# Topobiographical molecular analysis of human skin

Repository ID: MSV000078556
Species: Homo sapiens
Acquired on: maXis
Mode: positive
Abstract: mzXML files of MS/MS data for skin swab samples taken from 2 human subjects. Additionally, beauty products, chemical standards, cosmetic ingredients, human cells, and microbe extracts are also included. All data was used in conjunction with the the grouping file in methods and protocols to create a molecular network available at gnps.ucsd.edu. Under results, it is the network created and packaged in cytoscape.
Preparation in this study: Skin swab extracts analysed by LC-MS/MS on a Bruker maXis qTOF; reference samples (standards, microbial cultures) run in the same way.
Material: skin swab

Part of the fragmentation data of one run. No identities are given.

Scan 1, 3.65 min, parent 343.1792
105.0328 42
105.0673 7
127.1087 8
163.0756 100
164.0795 24
181.0462 14
195.1035 7
273.1814 9
291.1953 7
341.2062 8

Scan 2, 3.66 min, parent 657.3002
109.0664 13
131.0867 14
149.0607 17
153.0510 15
157.0664 12
181.0494 100
182.0543 19
315.1486 12
321.1505 12
343.1013 40

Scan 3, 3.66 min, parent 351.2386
104.0468 44
123.0817 45
125.0584 45
181.0583 56
226.1202 44
226.1531 44
272.1057 55
308.2246 44
349.1623 60
349.1962 100

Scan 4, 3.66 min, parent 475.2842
115.1091 49
147.0830 49
243.1135 51
283.1131 51
301.1727 55
311.1356 51
335.1451 55
392.6542 59
426.2069 53
455.2195 100

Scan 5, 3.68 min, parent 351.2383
137.0952 20
141.0876 15
251.0953 15
263.0872 18
269.1457 15
293.1188 15
330.1192 16
333.2124 24
349.1613 21
349.1990 100

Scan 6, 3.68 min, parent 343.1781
101.0609 5
105.0335 42
127.1141 6
147.1119 12
163.0751 100
164.0802 28
181.0555 5
240.1656 6
254.1098 5
311.2219 8

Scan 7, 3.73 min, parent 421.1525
200.0732 2
222.0561 100
223.0578 13
240.0661 13
274.0388 3
328.0921 5
329.0945 3
390.2859 3
419.1988 2
419.2423 9

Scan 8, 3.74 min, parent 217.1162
92.0588 6
115.0557 6
155.0160 100
157.0038 8
158.9597 6
181.1652 7
186.0982 8
200.0732 95
201.0769 25
215.1031 10

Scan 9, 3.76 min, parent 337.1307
120.0801 24
166.0849 20
199.1005 14
199.1454 14
235.1782 15
236.1610 12
285.1588 13
291.1791 13
335.1809 100
335.2281 20

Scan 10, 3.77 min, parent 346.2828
163.0759 24
211.1693 42
212.1734 19
217.1937 15
235.2025 23
269.1452 15
275.2046 22
293.2121 35
310.2393 58
311.2230 100

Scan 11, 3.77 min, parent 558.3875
97.1011 16
133.0859 19
215.1271 100
216.1340 18
303.1801 21
435.2551 16
523.3089 77
524.3154 15
541.3190 46
542.3254 33

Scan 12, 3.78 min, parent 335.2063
106.0389 53
149.0613 100
150.0628 70
191.1112 47
222.0902 47
245.1544 43
274.1198 43
288.1701 45
325.6766 45
333.1646 50

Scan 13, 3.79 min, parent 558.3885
215.1276 100
216.1267 17
259.1494 16
347.2099 24
391.2356 16
435.2582 26
523.3121 48
524.3115 31
541.3240 64
542.3227 18

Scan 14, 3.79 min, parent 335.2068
97.0678 36
106.0600 35
107.1007 47
115.0515 38
149.0623 36
150.0608 100
277.1764 36
280.0803 41
333.1624 58
333.1960 52

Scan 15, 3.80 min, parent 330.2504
105.0336 24
127.0773 13
149.0595 100
150.0642 18
156.0702 8
183.1320 9
209.1199 22
294.1851 12
295.1906 32
296.1889 8

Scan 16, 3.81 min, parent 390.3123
231.1224 16
243.2116 25
261.2249 17
279.2296 47
280.2388 18
308.2624 28
335.2132 22
336.2537 59
354.2641 100
355.2636 31

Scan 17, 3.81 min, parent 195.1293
105.0331 100
105.0653 5
106.0355 12
107.0884 10
123.0440 14
135.1176 5
137.0417 5
159.1228 6
175.1474 10
177.0896 6

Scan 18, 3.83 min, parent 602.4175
99.0444 13
125.0999 17
215.1271 100
216.1293 16
259.1536 21
303.1761 16
347.2059 13
479.2867 13
567.3434 36
585.3488 41

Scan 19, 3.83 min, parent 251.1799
111.0416 31
116.9982 29
131.0480 29
131.0890 33
141.0506 29
205.0952 28
207.1848 31
222.1109 36
233.1513 44
249.1421 100

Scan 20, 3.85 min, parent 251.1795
117.0003 34
135.0751 37
152.0773 39
169.1206 56
177.0913 42
177.1245 34
213.0958 34
232.1420 36
249.0924 34
249.1467 100

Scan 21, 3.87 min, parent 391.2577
217.1436 59
227.1242 16
231.1229 43
245.1384 21
262.1166 17
355.2101 36
373.2203 100
374.2261 41
375.2230 17
389.1887 30

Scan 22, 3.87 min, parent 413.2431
127.0414 44
137.0975 48
191.0699 68
199.1379 41
217.0864 48
223.1373 53
233.0810 39
395.1860 42
411.1630 100
411.2025 82

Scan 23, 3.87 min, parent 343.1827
99.0483 7
105.0328 42
123.1148 6
163.0751 100
164.0807 19
165.0557 7
219.0812 6
220.0770 6
249.1833 7
310.2397 7

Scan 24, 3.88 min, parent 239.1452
105.0333 53
105.0692 2
106.0370 4
163.0756 100
164.0781 18

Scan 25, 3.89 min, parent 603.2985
109.1016 4
238.1693 5
261.1098 16
283.1731 7
285.8459 4
309.1884 5
365.1368 100
366.1391 37
367.1401 6
371.0432 5

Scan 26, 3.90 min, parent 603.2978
112.0830 10
137.0835 10
159.1226 9
177.1160 13
224.0885 9
257.1581 11
261.1103 25
365.1337 100
366.1362 29
367.1649 15

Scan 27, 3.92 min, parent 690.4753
125.0993 36
197.1172 43
215.1258 100
259.1504 27
267.1119 25
303.1847 25
347.2118 29
365.1345 39
655.3953 28
673.3999 62

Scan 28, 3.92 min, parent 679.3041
109.1037 7
177.1230 9
313.1868 7
335.1815 8
337.1046 70
338.1075 12
365.1364 100
366.1400 18
439.2674 8
603.4236 8

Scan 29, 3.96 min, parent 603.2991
195.0950 5
215.0242 5
261.1100 28
262.1138 8
365.1363 100
366.1379 28
367.1421 10
367.1771 5
368.1357 4
440.0050 4

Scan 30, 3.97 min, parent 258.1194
105.0336 43
106.0371 4
160.9897 2
163.0756 100
164.0791 11
179.0021 2
197.0112 3
215.0240 4
239.1272 33
240.1323 10

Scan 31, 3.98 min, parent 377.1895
105.0340 14
160.9909 6
179.0020 5
191.0572 6
258.1006 100
259.1057 10
260.0990 5
277.0749 5
295.0862 5
357.1925 5

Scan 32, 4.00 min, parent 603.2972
123.0839 4
215.0215 4
261.1101 22
365.1357 100
366.1407 30
367.1429 5
390.7260 4
391.8901 4
487.2124 4
519.3039 3

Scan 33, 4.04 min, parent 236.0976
105.0337 35
117.0920 13
163.0758 100

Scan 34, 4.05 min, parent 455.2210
99.0463 13
124.0452 18
131.1094 16
241.1611 14
261.1119 25
288.1936 14
296.0910 24
399.1637 18
453.2097 100
453.2866 14

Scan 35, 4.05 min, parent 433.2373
125.0959 21
155.0702 18
209.1223 20
227.1279 100
231.1226 26
245.1368 32
383.2037 26
401.2181 89
413.2132 62
414.2226 15

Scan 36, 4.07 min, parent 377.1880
160.9889 9
178.9986 13
215.0290 7
258.1020 100
259.1050 9
277.0720 14
295.0862 16
313.0992 6
375.1791 6
375.2160 7

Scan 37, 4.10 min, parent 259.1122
97.0618 24
106.0874 38
125.0992 39
144.0581 31
161.2010 24
163.0753 35
164.0776 90
199.1697 100
225.1593 25
257.2500 28

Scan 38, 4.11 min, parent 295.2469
109.1020 19
125.0953 20
147.1173 19
149.1373 24
165.1235 17
179.1354 22
241.1990 21
249.2254 18
277.2155 100
278.2169 48

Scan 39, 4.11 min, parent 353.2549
113.0238 21
136.0728 22
157.1077 23
201.0944 24
214.0865 21
289.1191 24
307.1014 26
315.1990 22
336.2157 24
351.2129 100

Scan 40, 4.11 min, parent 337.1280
125.1148 59
141.0481 56
176.0741 54
201.0465 62
245.0453 59
261.1043 54
273.0607 62
295.1543 64
319.1985 56
335.1791 100

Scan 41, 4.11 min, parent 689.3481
110.0715 100
120.0834 85
125.0592 75
245.1542 58
315.1920 83
349.1962 65
365.1385 75
401.2177 58
559.2856 63
687.2875 65

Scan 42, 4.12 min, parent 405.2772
171.1009 9
189.1118 7
217.1430 19
218.1452 5
227.1280 17
245.1384 35
369.2278 19
370.2343 5
387.2368 100
388.2405 19

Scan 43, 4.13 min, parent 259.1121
138.1097 58
139.0717 48
155.1427 46
164.0786 85
179.0067 50
188.1025 56
191.0837 60
199.1678 100
200.0723 48
204.0884 48

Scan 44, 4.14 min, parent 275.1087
119.0868 58
133.1042 56
181.1249 51
191.0725 51
199.1508 53
207.0815 53
256.1849 60
257.1946 58
257.2426 53
273.1647 100

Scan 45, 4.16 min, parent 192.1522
91.0545 7
105.0331 17
119.0497 100
120.0512 16
121.9789 5
147.0297 6
149.9637 5
171.9902 5
173.0819 5
185.1066 6

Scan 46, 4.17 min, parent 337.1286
131.0410 17
145.1002 15
161.0873 14
191.1439 15
215.1086 15
226.2125 15
239.9706 15
269.0279 15
335.1810 22
335.2164 100

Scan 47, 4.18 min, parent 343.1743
99.0443 6
105.0335 48
105.0672 9
106.0367 5
125.0973 6
163.0756 100
164.0760 17
177.1601 5
229.1467 5
244.0814 5

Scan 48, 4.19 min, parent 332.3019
105.0339 21
149.0594 100
165.0199 8
193.0869 14
207.0959 9
217.0787 8
314.2687 65
315.2379 16
315.2742 10
330.2034 12

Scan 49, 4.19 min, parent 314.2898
105.0324 22
142.0937 7
149.0594 100
150.0613 11
153.0930 7
161.1328 6
193.0482 6
273.1429 7
279.2233 7
294.1850 6

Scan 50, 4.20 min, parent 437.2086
235.1331 48
295.1551 15
297.1526 22
317.1352 13
377.1580 100
378.1581 22
379.1577 21
434.2620 16
435.2375 45
435.2730 61

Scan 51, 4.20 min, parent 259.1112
103.0715 77
106.0365 73
156.1399 77
171.0063 80
187.0188 97
209.1555 80
220.9451 100
229.0776 83
232.0876 93
240.1466 90

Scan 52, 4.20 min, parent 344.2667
105.0336 79
145.0997 9
163.0756 100
164.0785 25
233.1853 10
267.1576 12
289.1826 11
292.1903 11
308.2229 10
326.2327 38

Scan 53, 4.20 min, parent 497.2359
149.0974 8
183.0783 8
259.0948 57
260.1002 9
261.1098 100
262.1147 10
352.2463 8
461.3228 8
477.2234 8
495.2971 10

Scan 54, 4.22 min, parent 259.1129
105.0326 96
117.0938 58
121.1001 71
149.0959 67
164.0790 100
178.0716 53
197.1006 51
212.8317 56
225.1345 53
236.0998 55

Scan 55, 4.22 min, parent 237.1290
97.0708 5
105.0332 50
109.1048 5
115.0761 31
116.0820 5
163.0759 100
164.0805 10
221.1548 5
222.1049 5
235.1293 8

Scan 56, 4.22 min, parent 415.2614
125.0978 55
161.1177 19
171.1003 100
172.1067 25
189.1086 67
227.1269 77
259.0930 29
261.1064 23
397.2154 51
398.2203 21

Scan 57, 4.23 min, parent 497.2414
227.1347 12
259.0934 73
260.0980 18
261.1087 100
262.1140 12
367.1930 15
471.1850 14
495.2196 12
495.2641 11
495.3093 18

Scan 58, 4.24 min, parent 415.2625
97.1006 24
125.0958 38
171.0999 50
172.1022 18
189.1117 61
227.1285 100
228.1300 18
261.1084 45
381.2304 20
397.2239 29

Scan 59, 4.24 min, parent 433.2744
125.0958 9
171.0991 15
189.1112 9
227.1274 71
228.1305 9
245.1375 100
246.1431 13
397.2188 37
398.2196 11
415.2316 45

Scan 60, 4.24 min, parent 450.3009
123.0794 10
183.1020 7
227.1268 45
228.1348 10
245.1380 100
246.1405 9
397.2205 12
398.2235 8
415.2332 41
416.2369 12

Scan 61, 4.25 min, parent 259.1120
105.0346 68
105.0754 59
109.1005 93
153.0916 61
164.0784 61
199.1509 61
215.0797 59
215.1993 81
247.0881 100
257.0753 66

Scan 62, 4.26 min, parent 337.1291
111.0101 16
121.0695 14
143.0862 15
167.0695 15
171.1207 20
174.1378 22
188.1025 15
269.1881 19
335.1824 51
335.2224 100

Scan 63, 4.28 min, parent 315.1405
105.0328 34
105.0652 7
107.0469 7
136.1331 9
149.0596 100
150.0681 11
151.0688 8
158.1198 10
167.1095 8
225.0987 8

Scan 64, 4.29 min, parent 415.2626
125.0959 31
167.0669 9
171.1005 51
172.1064 11
189.1110 20
209.1171 9
227.1278 100
228.1322 21
261.1106 11
397.2222 28

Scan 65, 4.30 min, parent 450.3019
125.0960 10
227.1292 81
228.1307 13
245.1385 48
246.1409 10
397.2224 21
398.2259 13
415.2333 100
416.2343 18
433.2604 9

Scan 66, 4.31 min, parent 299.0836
163.0770 16
210.0102 16
248.9833 24
257.2482 20
266.9980 25
267.9969 20
281.0525 100
282.0535 29
283.0411 26
284.2247 18

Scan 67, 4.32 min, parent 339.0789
105.0347 9
110.0704 6
121.1023 4
139.0529 4
163.0764 8
286.2226 4
292.2469 4
337.1046 100
337.1573 13
337.2016 7

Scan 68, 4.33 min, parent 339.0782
173.0820 5
219.0869 5
234.1272 5
260.0901 5
267.1580 5
268.1093 6
303.0592 5
336.1464 5
337.1045 100
337.1992 6

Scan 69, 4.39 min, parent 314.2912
105.0329 38
121.1023 11
148.9940 9
149.0605 100
149.0983 12
230.1138 8
255.1535 8
278.2454 52
279.2488 12
296.2570 10

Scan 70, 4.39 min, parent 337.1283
133.0172 41
143.1147 39
150.9784 43
153.0891 41
205.1236 39
256.0053 48
268.2200 46
334.2718 41
335.1825 100
335.2133 66

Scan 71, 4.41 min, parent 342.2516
105.0331 41
163.0753 100
164.0810 12
171.1023 16
189.1142 16
200.1286 9
249.1837 15
250.1807 9
267.1941 15
324.2179 16

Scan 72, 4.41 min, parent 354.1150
130.0620 36
161.0925 36
168.0809 100
181.0741 58
234.9647 43
239.9893 37
278.2200 40
334.2791 37
351.2108 49
352.2145 72

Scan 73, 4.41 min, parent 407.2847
118.0823 36
121.0392 54
121.0987 36
139.0517 74
149.0571 42
229.1463 50
363.2112 38
369.2211 45
387.2338 100
389.1976 57

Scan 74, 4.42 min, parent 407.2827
119.0900 41
121.0397 62
189.0772 43
217.1434 50
229.1440 78
249.1457 57
371.2445 50
387.2373 100
405.1878 54
405.2235 82

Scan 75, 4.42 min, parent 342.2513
105.0338 43
106.0328 14
163.0743 100
164.0779 22
197.1192 9
221.0868 9
228.1180 9
268.1942 12
324.2134 16
328.1877 12

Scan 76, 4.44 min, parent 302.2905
183.1760 5
200.2007 4
236.2371 22
248.2402 5
249.2181 9
264.2299 4
266.2478 100
267.2501 20
284.2592 8
285.2632 5

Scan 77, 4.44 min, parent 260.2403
91.0563 13
106.0864 100
107.0904 12
153.1285 14
199.1697 38
209.0750 14
217.1609 23
239.0940 15
242.2133 36
253.1378 13

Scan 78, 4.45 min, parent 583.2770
133.0859 99
143.0862 48
146.0920 70
155.0976 36
177.1094 100
199.1269 55
222.8019 36
309.1862 37
580.3589 35
581.3603 51

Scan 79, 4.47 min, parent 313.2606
105.0334 27
106.0360 21
149.0598 100
211.1682 9
275.1661 8
275.1972 9
277.2160 12
293.1698 8
295.2209 19
296.2307 7

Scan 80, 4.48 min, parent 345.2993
105.0337 51
106.0375 10
163.0760 100
164.0807 26
165.0779 6
226.2160 61
227.2208 7
293.2114 9
309.2075 6
315.2626 5

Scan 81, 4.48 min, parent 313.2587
105.0335 18
149.0589 100
150.0616 18
163.0757 13
177.1283 15
275.2063 12
277.2194 17
293.2086 19
295.1595 10
295.2253 34

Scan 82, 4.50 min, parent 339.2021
95.0858 4
139.0858 4
169.0464 4
201.1283 4
275.1609 4
305.2090 4
318.6572 5
325.2031 5
337.1040 100
337.1948 7

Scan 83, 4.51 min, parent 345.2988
105.0332 55
163.0758 100
164.0804 13
221.1079 14
226.2219 15
243.0978 12
285.1371 12
299.1455 12
302.1720 12
328.1813 36

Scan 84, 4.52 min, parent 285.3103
177.1616 4
181.1545 4
223.1302 4
239.8416 4
240.2322 100
241.2371 13
242.2413 4
251.2034 5
263.7745 4
283.1547 5

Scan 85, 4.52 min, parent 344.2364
105.0348 44
163.0761 100
164.0822 24
221.1099 13
223.1237 13
258.1247 13
299.1469 12
314.1573 12
328.1797 37
329.1851 14

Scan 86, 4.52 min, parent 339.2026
99.0404 5
118.0759 5
151.0933 5
163.0755 5
171.0973 6
190.1312 6
223.9667 6
306.1268 5
337.1050 100
337.1990 9

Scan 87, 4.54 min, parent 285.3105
106.0929 2
203.1777 2
207.1790 2
222.1286 2
225.1703 2
227.1287 2
240.2323 100
241.2345 22
242.2354 3
253.0871 2

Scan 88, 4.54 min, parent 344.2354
105.0335 38
106.0341 6
163.0754 100
164.0816 11
229.0956 6
240.2311 44
241.2327 10
258.1237 8
328.1776 16
329.1893 10

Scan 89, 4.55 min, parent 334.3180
95.0897 8
105.0315 13
149.0587 100
150.0608 24
156.1100 8
177.0834 8
193.0786 8
229.1678 8
289.1530 8
313.1094 8

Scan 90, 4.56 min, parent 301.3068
240.2324 100
241.2350 14
242.2355 2

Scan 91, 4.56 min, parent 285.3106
101.9723 10
111.1148 8
135.0796 8
154.0894 8
171.1024 9
190.1339 9
220.1329 9
240.2327 100
241.2325 13
283.1497 17

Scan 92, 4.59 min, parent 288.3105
88.0777 33
106.0868 69
123.1185 89
125.1015 34
235.2086 42
241.2343 67
242.2495 39
251.1992 52
254.2482 100
272.2587 90

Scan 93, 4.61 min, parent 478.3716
139.1137 13
149.1250 13
203.1437 12
224.1113 20
253.1430 19
298.2710 20
316.2840 100
317.2879 26
361.1339 15
441.2513 17

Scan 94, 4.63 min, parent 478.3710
177.1199 13
252.2622 13
257.1168 13
267.1141 15
298.2725 16
316.2841 100
317.2895 19
457.1514 14
475.2661 30
476.2810 13

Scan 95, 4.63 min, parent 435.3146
110.9766 28
134.0994 30
188.0997 30
227.1272 42
233.1124 44
245.1369 100
340.1609 29
399.2383 63
415.2422 29
433.2547 53

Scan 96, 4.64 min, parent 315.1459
105.0323 29
137.1371 7
149.0608 100
150.0603 13
183.1778 7
213.0754 7
280.2629 9
291.1851 8
308.1791 7
313.1974 7

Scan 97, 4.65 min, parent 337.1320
105.0306 21
107.0862 11
148.0780 11
149.0910 11
171.1448 10
191.1111 11
205.1443 11
231.1131 11
335.1810 34
335.2171 100

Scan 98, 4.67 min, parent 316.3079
105.0339 24
106.0805 7
149.0593 100
149.0959 7
150.0650 17
176.0741 8
277.1168 9
279.1951 11
280.2636 20
281.2638 10

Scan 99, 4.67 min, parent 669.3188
91.0543 81
109.0653 52
227.1407 100
353.1881 56
543.2883 67
589.2855 62
609.2430 83
616.3565 54
664.9295 62
667.3549 65

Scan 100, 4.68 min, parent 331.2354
95.0180 8
105.0321 32
122.9228 10
125.0945 22
143.1062 16
149.0595 100
150.0650 9
171.1011 31
189.1098 33
250.1006 10

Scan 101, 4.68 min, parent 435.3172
105.0661 45
121.0403 90
139.0496 100
188.0916 39
207.9811 38
243.1196 46
377.1693 38
418.2762 41
433.2119 54
433.2406 52

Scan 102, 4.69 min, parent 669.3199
142.0772 62
169.1021 72
316.2857 100
343.1987 59
353.0864 83
365.1381 66
472.9333 62
609.2480 92
667.2946 74
667.3422 74

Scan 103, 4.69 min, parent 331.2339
105.0334 32
121.1080 7
149.0597 100
150.0655 14
157.0828 8
171.0999 8
235.0517 8
279.1989 13
316.2853 18
319.1260 7

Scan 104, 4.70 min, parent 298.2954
123.0794 9
135.1190 9
250.2534 17
251.1204 7
257.2461 11
262.2528 7
278.2450 11
280.2628 100
281.2671 9
282.2718 8

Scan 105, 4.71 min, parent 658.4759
132.1175 9
153.0891 11
250.2545 14
280.2615 18
298.2733 25
316.2847 100
317.2874 11
318.2798 12
365.1383 11
609.3084 11

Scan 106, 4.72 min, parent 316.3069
105.0333 12
149.0600 57
197.1901 8
250.2525 18
262.2524 8
263.2334 7
280.2636 100
281.2657 17
298.2731 13
299.2786 9

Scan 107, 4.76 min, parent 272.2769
121.0993 5
155.1057 3
224.2375 8
236.2361 3
237.1908 4
237.2227 4
254.2480 100
255.2520 21
256.2574 3
270.2822 3

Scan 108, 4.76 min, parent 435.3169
121.0403 47
133.0999 23
139.0502 100
200.2497 24
201.1708 25
207.0418 23
227.1266 24
288.1704 23
417.2777 38
433.2611 46

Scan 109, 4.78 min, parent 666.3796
111.0448 21
127.0763 12
155.0712 76
156.0734 9
173.0801 11
217.1086 13
415.2357 5
649.3073 100
650.3124 31
651.3165 11

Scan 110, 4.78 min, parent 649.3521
111.0438 31
127.0744 32
155.0695 75
156.0768 13
173.0844 12
181.0851 14
217.1074 26
337.1033 100
365.1338 18
467.2220 12

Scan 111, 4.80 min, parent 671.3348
115.0516 23
270.2736 23
288.2832 24
298.1760 24
337.1057 26
366.1330 25
437.1828 24
609.2552 26
651.3182 29
669.2741 100

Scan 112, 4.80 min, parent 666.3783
137.0617 16
155.0703 67
217.1037 31
349.1958 18
467.2259 18
527.2519 32
649.3049 100
650.3138 52
651.3127 26
653.3536 18

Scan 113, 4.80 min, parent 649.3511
127.0744 16
155.0709 16
217.1095 10
335.2203 27
337.1038 100
338.1105 14
339.1060 11
365.2112 11
460.1495 14
467.2198 12

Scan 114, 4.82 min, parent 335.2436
123.0421 35
149.0588 100
150.0629 57
153.1287 35
181.1119 33
189.1212 33
202.9966 36
256.8717 35
316.2820 57
333.2074 69

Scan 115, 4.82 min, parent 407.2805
93.0458 22
95.0491 25
107.0864 21
109.0592 20
121.0404 78
167.9909 28
228.1218 24
290.1109 24
389.2476 100
390.2515 31

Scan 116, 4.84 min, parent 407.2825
105.0347 27
121.0399 100
147.0758 26
215.1528 26
245.0642 26
274.0706 30
365.1346 34
389.2410 89
390.2552 27
405.1876 32

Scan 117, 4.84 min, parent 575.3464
199.0950 32
227.1287 47
261.1079 35
337.1034 100
338.1072 29
365.1384 49
369.1873 22
401.2137 33
540.2885 23
557.2956 20

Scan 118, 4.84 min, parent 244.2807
95.0879 57
110.1008 43
133.0311 47
133.1021 49
163.1126 60
168.0553 62
176.0347 51
185.0664 53
208.1504 45
226.2525 100
